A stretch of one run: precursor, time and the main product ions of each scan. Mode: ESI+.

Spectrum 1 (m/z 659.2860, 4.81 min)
- intense, 50-100%: 659.2798
- moderate, 15-50%: 263.9555 302.1449 350.9163
- faint, 0-15%: 136.0566 301.1337 354.0915 357.2549 433.0289 470.8251

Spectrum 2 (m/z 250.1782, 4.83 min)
- intense, 50-100%: 250.1755
- moderate, 15-50%: 115.0324 234.9482
- faint, 0-15%: 84.9567 117.0892 164.9820 206.0366 224.9244 228.0350 230.1494

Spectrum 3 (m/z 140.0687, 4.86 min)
- intense, 50-100%: 97.9680 140.0668
- moderate, 15-50%: 96.0769 113.9636 121.0287
- faint, 0-15%: 72.9370 99.0417 121.0727 125.9341 132.9451

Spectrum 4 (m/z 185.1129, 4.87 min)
- intense, 50-100%: 185.1138
- faint, 0-15%: 101.9480 128.9488 131.9748 142.9751 143.9953 144.9585 145.9268 145.9520 163.9397

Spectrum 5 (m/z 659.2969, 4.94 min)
- intense, 50-100%: 301.0734 301.1379 301.1732 397.3564 549.1784 587.9615 602.8900 637.7252 639.7922
- moderate, 15-50%: 616.9609

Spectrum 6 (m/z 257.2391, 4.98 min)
- intense, 50-100%: 96.0895 136.1160 174.9932 187.1656 197.1875 237.2268 239.9673 240.1476 243.1229 243.9444

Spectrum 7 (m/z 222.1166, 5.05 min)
- intense, 50-100%: 178.1238 182.9501
- moderate, 15-50%: 119.0504 160.0249 161.0108 161.9792 163.1510 179.9920 186.9316 214.9454

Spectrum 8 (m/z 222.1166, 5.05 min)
- intense, 50-100%: 77.0373 89.0369 91.0538 107.0480
- moderate, 15-50%: 62.9818 79.0529 90.0459 96.0526 118.0418 122.0338

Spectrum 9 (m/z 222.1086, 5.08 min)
- intense, 50-100%: 90.0454 91.0537 107.0481 118.0404
- moderate, 15-50%: 55.0162 79.0553 89.0373 118.9252 135.0421 144.0799

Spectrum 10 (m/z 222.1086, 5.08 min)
- intense, 50-100%: 77.0377 89.0384 90.0457 91.0526
- moderate, 15-50%: 72.9393 79.0529 84.9590 107.0512 110.0279 139.9631

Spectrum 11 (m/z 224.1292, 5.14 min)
- intense, 50-100%: 222.1108 224.1263
- faint, 0-15%: 91.0544 142.9746 163.1372 165.0548 182.9600 184.9635 189.1257 207.1353

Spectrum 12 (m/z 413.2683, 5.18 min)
- intense, 50-100%: 413.2649
- faint, 0-15%: 229.0645 312.9388 318.9141 347.9238 371.1961 379.1665 388.8236 392.7089 411.1956

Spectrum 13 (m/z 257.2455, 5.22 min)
- intense, 50-100%: 257.2450
- faint, 0-15%: 67.0529 69.0703 89.0638 131.0106 159.1368 197.1801 216.0271 224.0638 237.9312

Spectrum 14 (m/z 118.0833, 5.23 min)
- intense, 50-100%: 118.0861
- moderate, 15-50%: 72.0790
- faint, 0-15%: 71.0127 76.9330 77.9438 86.9466 90.9024 91.0533 96.9936 100.9303

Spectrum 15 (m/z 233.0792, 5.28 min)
- intense, 50-100%: 233.0779
- moderate, 15-50%: 179.1415 193.9974 231.1220
- faint, 0-15%: 173.0098 208.9339 208.9778 210.1140 212.9294 214.0812

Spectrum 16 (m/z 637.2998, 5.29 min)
- intense, 50-100%: 337.0194 393.0873 581.2396
- moderate, 15-50%: 83.0488 147.1161 239.0438 469.1153 525.1759 526.1813 582.2433

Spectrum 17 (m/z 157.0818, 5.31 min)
- intense, 50-100%: 60.9856 72.9366
- moderate, 15-50%: 57.9343 74.9312 78.9964 88.9919
- faint, 0-15%: 62.9906 69.9320 80.0476 83.9289

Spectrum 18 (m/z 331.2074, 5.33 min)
- intense, 50-100%: 331.2065
- faint, 0-15%: 207.1488 231.1037 239.2363 284.0969 310.0730 313.2677 329.1223 329.1699 329.2054

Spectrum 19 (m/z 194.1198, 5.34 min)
- intense, 50-100%: 77.0366 107.0480
- moderate, 15-50%: 61.0378 63.0236 65.0451 67.0555 91.0514 91.0651 108.0535 162.9007

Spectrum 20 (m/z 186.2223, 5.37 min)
- intense, 50-100%: 186.2201
- faint, 0-15%: 97.9700 115.9649 116.9692 135.0553 143.9976 145.0157 145.9299 145.9529 163.9398

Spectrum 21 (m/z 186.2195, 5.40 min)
- intense, 50-100%: 186.2208
- faint, 0-15%: 114.9564 116.9514 116.9714 128.9514 143.0885 143.9952 144.9901 145.9289 163.9402

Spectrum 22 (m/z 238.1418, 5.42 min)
- intense, 50-100%: 238.1398
- moderate, 15-50%: 219.1367
- faint, 0-15%: 71.0852 139.1470 173.9655 174.8984 177.0044 178.9863 213.9234 236.1589

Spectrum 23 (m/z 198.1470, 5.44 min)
- intense, 50-100%: 128.9482 158.9554 198.1477
- moderate, 15-50%: 115.9786 153.1249 157.9999 170.1465 174.9847 179.9912 180.1367

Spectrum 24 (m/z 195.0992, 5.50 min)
- intense, 50-100%: 154.9655 195.0982
- moderate, 15-50%: 89.0577 111.0658 113.0561 125.9671 130.9683 135.0423 146.9601 152.0898

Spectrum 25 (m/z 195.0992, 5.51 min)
- intense, 50-100%: 77.0376
- moderate, 15-50%: 66.0412 67.9351 71.9290 79.0527 105.0463 107.0508 131.0379
- faint, 0-15%: 89.0355 108.0522

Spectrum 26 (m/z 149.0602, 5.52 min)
- intense, 50-100%: 149.0579
- moderate, 15-50%: 130.0070 132.0025
- faint, 0-15%: 88.0071 89.0609 105.0330 107.9534 122.0185 131.9286 133.0072

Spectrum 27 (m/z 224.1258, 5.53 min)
- intense, 50-100%: 222.1111 224.1261
- faint, 0-15%: 154.9327 159.1181 165.0527 173.1440 178.1237 195.9662 206.1536 222.2481

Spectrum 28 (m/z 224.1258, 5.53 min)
- intense, 50-100%: 77.0359 89.0383 90.0438
- moderate, 15-50%: 91.0534 94.0710 104.9578 107.0485 118.0391 121.0252 121.0379

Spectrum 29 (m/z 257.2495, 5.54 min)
- intense, 50-100%: 257.2461
- moderate, 15-50%: 255.1702
- faint, 0-15%: 71.0849 83.0846 89.0585 101.0572 121.1409 139.1088 172.0231 195.1704

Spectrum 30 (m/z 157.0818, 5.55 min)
- intense, 50-100%: 106.9904 116.9761 157.0817
- moderate, 15-50%: 125.0025 128.9498
- faint, 0-15%: 113.9642 115.9559 129.0683 134.9870 139.1110

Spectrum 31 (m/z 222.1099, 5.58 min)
- intense, 50-100%: 222.1118
- moderate, 15-50%: 178.1239
- faint, 0-15%: 88.9781 97.9999 142.9658 149.0240 162.0391 164.9219 198.9538 207.1326

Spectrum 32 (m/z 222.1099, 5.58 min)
- intense, 50-100%: 77.0378 90.0448 91.0563 107.0487 118.0389
- moderate, 15-50%: 67.9324 72.9356 89.0411 92.0615 121.0252

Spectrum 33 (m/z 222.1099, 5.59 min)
- intense, 50-100%: 65.0377 77.0373 89.0373 90.0472
- moderate, 15-50%: 62.9806 91.0539 93.0697 96.9344 107.0461 118.0398

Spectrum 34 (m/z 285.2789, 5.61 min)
- intense, 50-100%: 285.2769
- faint, 0-15%: 57.0684 95.0847 97.0629 103.0728 107.0850 122.1028 195.1735 247.2386 269.1033

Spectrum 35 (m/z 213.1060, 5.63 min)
- intense, 50-100%: 213.1096
- moderate, 15-50%: 67.0573 83.0843 95.0846 111.1162 131.9253 149.0594 155.1433 195.0991 197.1511

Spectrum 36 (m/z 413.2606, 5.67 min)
- intense, 50-100%: 413.2650
- faint, 0-15%: 294.9631 299.1414 326.9077 337.1847 370.1927 388.8897 388.9114 397.3684 398.3691

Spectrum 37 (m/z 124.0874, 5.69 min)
- intense, 50-100%: 72.9359 84.9586 106.0276 124.0850
- moderate, 15-50%: 99.9477 113.9653 116.9263
- faint, 0-15%: 78.0328 80.0577 109.9438

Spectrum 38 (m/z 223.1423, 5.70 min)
- intense, 50-100%: 164.9215 178.1238
- moderate, 15-50%: 82.9431 111.9824 140.9991 142.9747 143.9459 143.9599 151.1485 195.1225

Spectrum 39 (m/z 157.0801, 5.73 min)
- intense, 50-100%: 106.9920 116.9758 128.9483
- moderate, 15-50%: 72.9842 117.9317 157.0830
- faint, 0-15%: 115.9575 125.0040 130.0611 140.9861

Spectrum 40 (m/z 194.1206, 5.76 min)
- intense, 50-100%: 152.9336 154.9679
- moderate, 15-50%: 135.0426 135.1161 152.1406 152.9698 154.0605 170.0371 174.0326 179.1170

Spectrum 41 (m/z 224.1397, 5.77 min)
- intense, 50-100%: 222.1126
- moderate, 15-50%: 98.0591 99.0418 115.0356 133.0872 160.9927 163.0762 167.1052 189.1604 204.0129

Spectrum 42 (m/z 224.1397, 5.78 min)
- intense, 50-100%: 77.0374 91.0535
- moderate, 15-50%: 65.0382 90.0443 95.0487 102.0464 118.9967
- faint, 0-15%: 108.0552 122.0331 174.9851

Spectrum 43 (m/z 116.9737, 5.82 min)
- intense, 50-100%: 70.0659 74.9301 91.0542 99.0531
- moderate, 15-50%: 100.9402

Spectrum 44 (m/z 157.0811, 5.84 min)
- intense, 50-100%: 106.9916 116.9754 157.0819
- moderate, 15-50%: 117.9335 125.0015 128.9491 135.9447
- faint, 0-15%: 72.9348 98.9724 114.9706

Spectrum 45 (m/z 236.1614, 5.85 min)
- intense, 50-100%: 236.1605
- moderate, 15-50%: 175.0706 177.0024 177.9487 197.8994 200.1368 217.1086 234.0329
- faint, 0-15%: 175.9847 195.0101

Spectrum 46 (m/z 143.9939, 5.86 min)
- intense, 50-100%: 84.9588 104.0071 122.0184
- moderate, 15-50%: 97.1025 98.9683 101.9477 121.9641
- faint, 0-15%: 71.0476 89.9388 125.9860

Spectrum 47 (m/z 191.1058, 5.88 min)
- intense, 50-100%: 191.1029
- faint, 0-15%: 69.0679 101.0666 105.9636 121.9664 135.1161 149.9409 157.9656 163.0272 168.9450

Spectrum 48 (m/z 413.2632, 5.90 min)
- intense, 50-100%: 413.2632
- faint, 0-15%: 82.0257 173.0788 301.1330 343.1562 357.8855 372.2667 372.9901 388.2011 411.2206

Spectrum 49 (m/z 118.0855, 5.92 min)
- intense, 50-100%: 118.0848
- moderate, 15-50%: 72.0797 78.9842
- faint, 0-15%: 72.0942 72.9362 76.9315 97.0006 102.0035

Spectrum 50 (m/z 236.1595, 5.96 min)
- intense, 50-100%: 236.1596
- faint, 0-15%: 163.0516 177.0669 189.0920 195.9102 197.9332 202.1341 207.0397 211.1414 234.1450

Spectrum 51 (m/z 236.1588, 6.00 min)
- intense, 50-100%: 236.1602
- faint, 0-15%: 109.1046 111.1145 144.9893 174.0054 179.0993 193.0720 195.9081 203.1302 213.9202

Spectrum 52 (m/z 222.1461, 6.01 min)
- intense, 50-100%: 222.1439
- moderate, 15-50%: 164.9230 178.1191 205.1544
- faint, 0-15%: 121.1007 127.1217 160.9872 183.9345 183.9932 220.1517

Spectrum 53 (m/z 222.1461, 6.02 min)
- intense, 50-100%: 90.0458 107.0475
- moderate, 15-50%: 64.0294 77.0375 79.0527 89.0410 91.0522 108.0576 127.0038 177.0586

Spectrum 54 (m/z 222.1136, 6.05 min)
- intense, 50-100%: 222.1102
- moderate, 15-50%: 178.1215
- faint, 0-15%: 90.9751 119.0472 139.0153 164.0424 164.9202 165.0543 202.1043 220.1072

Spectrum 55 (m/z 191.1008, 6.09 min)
- intense, 50-100%: 191.1042
- faint, 0-15%: 105.9621 134.0848 137.1433 148.9348 149.0136 150.9338 150.9495 163.0287 173.0933

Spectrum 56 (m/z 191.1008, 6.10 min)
- intense, 50-100%: 90.9025
- moderate, 15-50%: 56.9646 77.0407 81.0293 91.0555 107.0587 129.0676 138.0323 141.9080 160.9057

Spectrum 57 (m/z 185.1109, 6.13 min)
- intense, 50-100%: 101.9477 117.9786 142.9608 143.9564
- moderate, 15-50%: 98.9661 115.1095 141.9530 142.9743 144.0593 160.9879

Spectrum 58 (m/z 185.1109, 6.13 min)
- intense, 50-100%: 57.9335
- moderate, 15-50%: 55.9807 56.9720 61.0096 81.9591 84.9592 120.9533 126.8908 138.9624 153.0605

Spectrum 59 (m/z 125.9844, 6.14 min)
- intense, 50-100%: 84.9584
- moderate, 15-50%: 82.0549 113.9753
- faint, 0-15%: 67.9334 84.0429 86.0952 86.9628 99.0722 108.0460 116.9735

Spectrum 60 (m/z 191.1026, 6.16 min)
- intense, 50-100%: 191.1036
- moderate, 15-50%: 149.9391 167.9496
- faint, 0-15%: 101.9839 131.0105 151.9377 163.0469 164.9838 169.9477 174.1465

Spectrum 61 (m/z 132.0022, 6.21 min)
- intense, 50-100%: 86.0954
- faint, 0-15%: 72.9352 84.9603 87.0972 88.0126 90.9018 104.0159 121.9697 122.0165 132.0036

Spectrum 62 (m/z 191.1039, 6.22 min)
- intense, 50-100%: 191.1027
- moderate, 15-50%: 95.0858 100.9941 115.1104 127.0719 132.9268 149.9369 150.0786 155.0683 165.0674

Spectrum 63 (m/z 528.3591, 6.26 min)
- intense, 50-100%: 341.2402
- moderate, 15-50%: 342.2616 446.9151 525.2899
- faint, 0-15%: 167.0432 213.1491 341.2739 462.8584 467.1518 467.2845

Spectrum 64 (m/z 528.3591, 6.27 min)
- intense, 50-100%: 154.1219
- moderate, 15-50%: 155.1222
- faint, 0-15%: 80.9463 121.0992 136.0738 171.1474 208.9019 242.9215 258.9754 335.1461

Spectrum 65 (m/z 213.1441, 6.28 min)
- intense, 50-100%: 213.1446
- faint, 0-15%: 68.0480 107.0834 113.9606 152.1172 159.1686 194.1542 195.1347 195.9210 196.1404

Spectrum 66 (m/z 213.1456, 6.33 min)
- intense, 50-100%: 213.1446
- faint, 0-15%: 82.0279 111.0823 113.0954 119.0858 136.9286 149.1319 150.0723 173.0350 197.1536

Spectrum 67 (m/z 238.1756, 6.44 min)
- intense, 50-100%: 238.1755
- faint, 0-15%: 71.0839 85.1048 94.0662 105.0318 163.0742 181.1211 213.9215 215.9235 236.1622

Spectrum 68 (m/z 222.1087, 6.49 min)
- intense, 50-100%: 222.1107
- faint, 0-15%: 79.0530 83.0197 141.9572 160.9967 161.9923 165.0573 178.1212 179.1292 180.9378

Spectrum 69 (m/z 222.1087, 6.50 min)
- intense, 50-100%: 91.0534 107.0487 118.0406
- moderate, 15-50%: 77.0378 78.0422 79.0501 90.0457 105.0442 119.0835
- faint, 0-15%: 110.0693

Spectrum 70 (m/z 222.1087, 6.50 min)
- intense, 50-100%: 65.0375 77.0380 89.0378 90.0446
- moderate, 15-50%: 58.0693 66.0445 107.0489 118.9218 122.0382 184.9245

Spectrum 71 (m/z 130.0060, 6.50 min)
- intense, 50-100%: 78.9954 86.0960
- moderate, 15-50%: 60.9865 86.0178 88.9509 88.9808 104.0082 130.0059
- faint, 0-15%: 62.9822 73.0633

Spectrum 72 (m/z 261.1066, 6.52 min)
- intense, 50-100%: 261.1080
- faint, 0-15%: 159.1162 195.9577 202.0341 206.1236 215.0221 224.9600 227.1187 236.0183 245.1260

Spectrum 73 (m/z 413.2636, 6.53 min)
- intense, 50-100%: 413.2643
- faint, 0-15%: 140.0692 159.0662 293.8611 320.9547 353.1907 355.8755 370.1924 388.3174 411.7522

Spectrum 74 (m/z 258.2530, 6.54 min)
- intense, 50-100%: 258.2505
- moderate, 15-50%: 69.0663 71.0877 87.0387 128.9522 197.0753 212.9689 239.1265 240.1974 242.0102

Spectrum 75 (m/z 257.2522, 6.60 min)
- intense, 50-100%: 117.0907 160.0335 195.1753 199.1651 201.1848 215.0971 215.1982 218.1140 219.2095 234.9553

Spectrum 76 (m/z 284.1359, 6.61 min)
- intense, 50-100%: 85.1012 247.2402 265.2517
- moderate, 15-50%: 129.9863 146.9936 153.1277 171.1371 199.1313 248.2413 282.2792

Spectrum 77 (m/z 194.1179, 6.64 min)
- intense, 50-100%: 194.1158
- faint, 0-15%: 82.0256 109.1009 110.9749 131.0033 137.0931 163.9920 164.9896 175.1412 185.0786

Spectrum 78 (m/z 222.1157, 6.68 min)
- intense, 50-100%: 77.0374 90.0443 91.0527 107.0488
- moderate, 15-50%: 105.0711 110.9732 117.0569 141.0678 156.9792 158.9671

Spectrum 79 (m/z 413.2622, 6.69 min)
- intense, 50-100%: 413.2633
- faint, 0-15%: 140.0669 274.9380 293.2028 309.0605 343.1832 365.1428 374.0683 392.6517 411.0152

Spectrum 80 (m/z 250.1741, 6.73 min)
- intense, 50-100%: 250.1757
- moderate, 15-50%: 231.1322
- faint, 0-15%: 80.9486 113.0546 125.0945 164.9154 177.0477 191.0201 205.0623 233.1480

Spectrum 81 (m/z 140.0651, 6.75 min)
- intense, 50-100%: 97.9678 140.0657
- moderate, 15-50%: 67.9342 72.9372 95.9726 96.0780 98.0038 109.0309 110.9309 113.9628

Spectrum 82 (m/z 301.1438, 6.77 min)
- intense, 50-100%: 301.1428
- moderate, 15-50%: 189.1213 227.8708 230.0815 258.2525 258.9218 263.0137 284.0467 285.2299 299.2894

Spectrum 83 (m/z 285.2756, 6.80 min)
- intense, 50-100%: 285.2771
- faint, 0-15%: 125.0947 167.1443 181.1612 213.1850 217.0859 265.9915 268.1995 279.9144 283.0917

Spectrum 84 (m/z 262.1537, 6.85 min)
- intense, 50-100%: 245.1289 262.1549
- moderate, 15-50%: 143.9994 147.1172 174.9979 199.9940 201.0464 202.0657 209.1555 229.1201

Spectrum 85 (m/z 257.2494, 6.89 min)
- intense, 50-100%: 257.2468
- faint, 0-15%: 71.0843 89.0641 103.0728 161.0925 177.1052 214.0647 215.9016 219.2147 240.1986

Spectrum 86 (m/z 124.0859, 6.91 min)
- intense, 50-100%: 84.9599 124.0863
- moderate, 15-50%: 72.9286 72.9369 84.0424 99.9475 102.9792 107.0586
- faint, 0-15%: 85.0753 114.9703

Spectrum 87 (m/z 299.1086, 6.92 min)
- intense, 50-100%: 299.1096
- moderate, 15-50%: 99.1155 155.1044 239.2373 257.2470 264.1904 297.1265
- faint, 0-15%: 240.2377 258.2649 279.2280

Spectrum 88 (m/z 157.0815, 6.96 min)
- intense, 50-100%: 106.9905 116.9753 157.0822
- moderate, 15-50%: 128.9496
- faint, 0-15%: 74.9319 97.1005 113.9621 117.9318 125.0035 135.9430

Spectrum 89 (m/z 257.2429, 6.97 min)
- intense, 50-100%: 257.2464
- moderate, 15-50%: 103.0739 255.2339
- faint, 0-15%: 83.0842 117.0959 163.1347 167.0902 185.0805 223.2336 235.0230

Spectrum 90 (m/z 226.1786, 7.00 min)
- intense, 50-100%: 226.1784
- moderate, 15-50%: 208.1684
- faint, 0-15%: 95.0841 163.1463 173.1304 180.1731 181.1571 198.1842 209.1521 209.1705

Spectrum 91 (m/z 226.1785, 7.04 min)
- intense, 50-100%: 226.1786
- moderate, 15-50%: 208.1690
- faint, 0-15%: 83.0850 163.1474 173.1309 180.1724 181.1570 198.1841 209.1535 224.1285

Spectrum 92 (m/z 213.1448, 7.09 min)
- intense, 50-100%: 213.1449
- moderate, 15-50%: 197.1532
- faint, 0-15%: 81.0690 95.0846 97.1006 109.1004 121.1004 137.1315 161.1329 179.1418

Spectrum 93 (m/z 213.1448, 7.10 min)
- intense, 50-100%: 67.0537 79.0526
- moderate, 15-50%: 69.0689 72.0618 77.0372 81.0681 90.9026 92.9021 95.0852 115.0443

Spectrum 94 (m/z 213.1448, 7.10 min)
- intense, 50-100%: 67.0531
- moderate, 15-50%: 72.0449 79.0520 90.9000 92.0557 93.0667 105.0443 117.0523 131.9319 132.9931

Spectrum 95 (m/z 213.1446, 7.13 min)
- intense, 50-100%: 213.1451
- moderate, 15-50%: 197.1523
- faint, 0-15%: 81.0687 95.0845 109.1003 131.9273 133.1016 161.1316 179.1417 198.1556

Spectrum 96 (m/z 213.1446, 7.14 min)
- intense, 50-100%: 67.0527 95.0846
- moderate, 15-50%: 65.0375 66.0458 69.0675 70.0626 74.0634 77.0375 109.1009 133.0616

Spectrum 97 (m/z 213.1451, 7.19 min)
- intense, 50-100%: 213.1447
- moderate, 15-50%: 197.1527
- faint, 0-15%: 81.0698 85.0638 151.1443 155.1020 161.1306 179.1418 195.1275 195.1719

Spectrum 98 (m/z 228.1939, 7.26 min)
- intense, 50-100%: 175.1470 193.1571 211.1689 228.1945
- moderate, 15-50%: 83.0860 97.1005 109.1007
- faint, 0-15%: 95.0841 111.0799 226.1767

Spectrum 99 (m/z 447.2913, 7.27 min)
- intense, 50-100%: 447.2910
- moderate, 15-50%: 146.0225 222.9127 261.8615 279.8628
- faint, 0-15%: 135.0816 168.9240 177.0463 179.0298 232.1143

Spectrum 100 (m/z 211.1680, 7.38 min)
- intense, 50-100%: 175.1479 193.1567 211.1675
- moderate, 15-50%: 95.0832 109.0991 111.0805 137.0956 147.1149 151.1472 209.1351

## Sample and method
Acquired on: impact
Method: RP UPLC C18, Bruker impact II qTOF
Run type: blank
Study: qTOF data for P. camemberti grown with E. coli or P. psychrophila
Repository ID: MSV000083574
